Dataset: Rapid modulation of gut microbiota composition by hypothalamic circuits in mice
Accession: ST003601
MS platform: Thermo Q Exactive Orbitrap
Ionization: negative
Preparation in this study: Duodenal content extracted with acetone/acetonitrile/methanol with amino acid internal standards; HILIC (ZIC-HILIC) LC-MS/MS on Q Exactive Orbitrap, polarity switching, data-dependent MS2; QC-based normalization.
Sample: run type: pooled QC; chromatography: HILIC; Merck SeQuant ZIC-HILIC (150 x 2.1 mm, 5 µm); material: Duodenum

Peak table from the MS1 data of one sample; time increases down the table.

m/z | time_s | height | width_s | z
399.261 | 475 | 3.1e5 | 19 | -
190.929 | 475 | 2.7e5 | 39 | -
140.987 | 475 | 2.3e5 | 23 | -
133.021 | 475 | 1.4e5 | 20 | -
146.940 | 475 | 1.3e5 | 23 | -
226.012 | 475 | 9.5e4 | 29 | -
128.961 | 475 | 7.9e4 | 33 | -
231.932 | 479 | 8.3e5 | 16 | -
135.032 | 479 | 6.2e5 | 19 | -
217.030 | 479 | 4.3e5 | 17 | -
256.059 | 479 | 2.5e5 | 19 | -
326.208 | 479 | 1.9e5 | 16 | -
443.287 | 479 | 1.1e5 | 10 | -
193.036 | 479 | 9.0e4 | 55 | -
138.861 | 479 | 7.6e4 | 29 | -
172.027 | 479 | 7.1e4 | 10 | -
177.041 | 479 | 7.1e4 | 10 | -
221.031 | 479 | 6.5e4 | 13 | -
218.965 | 479 | 5.9e4 | 13 | -
119.025 | 479 | 5.6e4 | 23 | -
159.067 | 479 | 5.4e4 | 17 | -
118.052 | 479 | 5.4e4 | 65 | -
173.083 | 479 | 3.4e4 | 20 | -
578.247 | 482 | 8.9e5 | 10 | -
115.041 | 482 | 4.3e4 | 55 | -
182.923 | 482 | 3.8e4 | 20 | -
178.978 | 482 | 3.8e4 | 13 | -
852.579 | 485 | 5.3e5 | 10 | -
82.961 | 485 | 5.2e5 | 13 | -
155.011 | 485 | 4.0e5 | 13 | -
81.965 | 485 | 8.2e4 | 13 | -
471.282 | 485 | 6.7e4 | 20 | -
453.305 | 485 | 6.4e4 | 55 | -
327.233 | 485 | 2.6e4 | 23 | -
450.286 | 485 | 2.3e4 | 23 | -
411.261 | 488 | 1.7e5 | 13 | -
385.246 | 492 | 6.2e5 | 17 | 1
348.193 | 492 | 1.6e5 | 23 | -
255.072 | 492 | 8.4e4 | 13 | -
161.047 | 495 | 2.5e5 | 13 | -
